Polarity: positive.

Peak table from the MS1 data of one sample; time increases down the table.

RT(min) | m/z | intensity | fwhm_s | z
15.07 | 156.994 | 2.3e1 | 14 | -
15.08 | 582.582 | 3.3e1 | 3 | -
15.08 | 589.547 | 1.6e1 | 4 | -
15.08 | 569.576 | 1.2e1 | 5 | -
15.08 | 246.879 | 1.1e1 | 4 | -
15.09 | 508.500 | 3.4e1 | 7 | -
15.09 | 618.601 | 3.0e1 | 8 | -
15.09 | 660.647 | 2.5e1 | 9 | -
15.09 | 591.574 | 1.7e1 | 4 | -
15.09 | 258.909 | 1.7e1 | 4 | -
15.09 | 633.620 | 1.2e1 | 3 | -
15.09 | 568.589 | 3.2e1 | 4 | -
15.09 | 572.512 | 1.9e1 | 5 | -
15.09 | 102.511 | 1.7e1 | 7 | -
15.09 | 111.279 | 1.4e1 | 5 | -
15.10 | 580.581 | 2.9e1 | 5 | -
15.10 | 549.531 | 2.7e1 | 5 | -
15.10 | 215.892 | 1.4e1 | 2 | -
15.10 | 544.493 | 1.3e1 | 4 | -
15.10 | 706.713 | 1.0e1 | 3 | -
15.11 | 101.512 | 4.4e1 | 8 | -
15.11 | 552.553 | 3.9e1 | 15 | -
15.11 | 622.632 | 3.6e1 | 6 | -
15.11 | 496.492 | 3.5e1 | 14 | -
15.11 | 541.223 | 2.6e1 | 6 | -
15.11 | 662.651 | 1.8e1 | 3 | -
15.11 | 154.994 | 1.1e1 | 7 | -
15.12 | 522.512 | 3.8e1 | 9 | 1
15.12 | 548.522 | 3.8e1 | 5 | -
15.12 | 506.470 | 3.1e1 | 8 | -
15.12 | 256.914 | 2.6e1 | 5 | -
15.12 | 124.969 | 1.9e1 | 11 | -
15.12 | 587.528 | 1.3e1 | 3 | -
15.12 | 131.531 | 9.1e0 | 6 | -
15.13 | 138.982 | 4.1e1 | 12 | -
15.13 | 100.963 | 3.6e1 | 8 | -
15.13 | 576.554 | 3.3e1 | 3 | -
15.13 | 546.505 | 3.1e1 | 3 | -
15.13 | 630.601 | 2.0e1 | 3 | -
15.13 | 581.583 | 2.0e1 | 4 | -
15.13 | 642.606 | 1.8e1 | 3 | -
15.13 | 680.692 | 1.5e1 | 4 | -
15.13 | 102.507 | 1.3e1 | 10 | -
15.13 | 112.964 | 1.1e1 | 3 | -
15.14 | 538.538 | 4.2e1 | 11 | -
15.14 | 508.483 | 3.9e1 | 4 | -
15.14 | 453.787 | 3.6e1 | 10 | -
15.14 | 492.459 | 1.9e1 | 6 | -
15.14 | 656.613 | 1.6e1 | 3 | -
15.14 | 641.129 | 1.2e1 | 6 | -
15.14 | 644.618 | 2.8e1 | 10 | -
15.14 | 619.604 | 2.5e1 | 12 | -
15.14 | 465.260 | 2.2e1 | 6 | -
15.14 | 702.696 | 1.3e1 | 4 | -
15.15 | 588.554 | 2.8e1 | 4 | 1
15.15 | 561.510 | 2.0e1 | 4 | -
15.15 | 518.471 | 1.4e1 | 4 | -
15.15 | 185.994 | 1.4e1 | 6 | -
15.16 | 620.621 | 3.9e1 | 14 | -
15.16 | 286.910 | 2.9e1 | 7 | -
15.16 | 246.886 | 2.1e1 | 3 | -
15.16 | 101.967 | 1.8e1 | 13 | -
15.16 | 167.989 | 1.6e1 | 7 | -
15.16 | 478.445 | 1.2e1 | 4 | -
15.16 | 188.982 | 1.0e1 | 6 | -
15.17 | 245.885 | 5.6e1 | 27 | -
15.17 | 553.556 | 2.5e1 | 5 | -
15.17 | 625.651 | 1.6e1 | 4 | -
15.17 | 511.517 | 1.4e1 | 3 | -
15.18 | 526.533 | 3.1e1 | 6 | -
15.18 | 113.969 | 2.1e1 | 6 | -
15.18 | 600.561 | 2.1e1 | 4 | -
15.18 | 472.487 | 8.1e0 | 5 | -
15.19 | 284.916 | 4.7e1 | 19 | -
15.19 | 552.560 | 4.3e1 | 3 | -
15.19 | 541.210 | 3.2e1 | 12 | -
15.19 | 338.345 | 3.0e1 | 7 | -
15.19 | 498.502 | 2.6e1 | 13 | -
15.19 | 706.722 | 1.1e1 | 4 | -
15.20 | 536.525 | 5.1e1 | 8 | -
15.20 | 650.667 | 2.9e1 | 5 | -
15.20 | 512.516 | 2.8e1 | 3 | -
15.20 | 182.192 | 2.1e1 | 10 | -
15.20 | 692.706 | 1.7e1 | 6 | -
15.20 | 502.448 | 7.6e0 | 8 | -
15.20 | 630.599 | 2.5e1 | 6 | -
15.20 | 577.560 | 1.9e1 | 4 | -
15.20 | 436.398 | 1.1e1 | 6 | -
15.21 | 165.995 | 4.9e1 | 36 | -
15.21 | 624.635 | 2.6e1 | 8 | -
15.21 | 244.886 | 2.3e1 | 4 | -
15.21 | 551.540 | 2.0e1 | 3 | -
15.21 | 649.645 | 1.6e1 | 4 | -
15.21 | 442.451 | 1.0e1 | 5 | -
15.22 | 142.992 | 4.6e1 | 33 | -
15.22 | 562.542 | 4.5e1 | 9 | 1
15.22 | 608.620 | 4.1e1 | 7 | -
15.22 | 560.518 | 3.7e1 | 8 | -
15.22 | 521.496 | 2.3e1 | 8 | -
15.22 | 535.512 | 2.1e1 | 7 | -
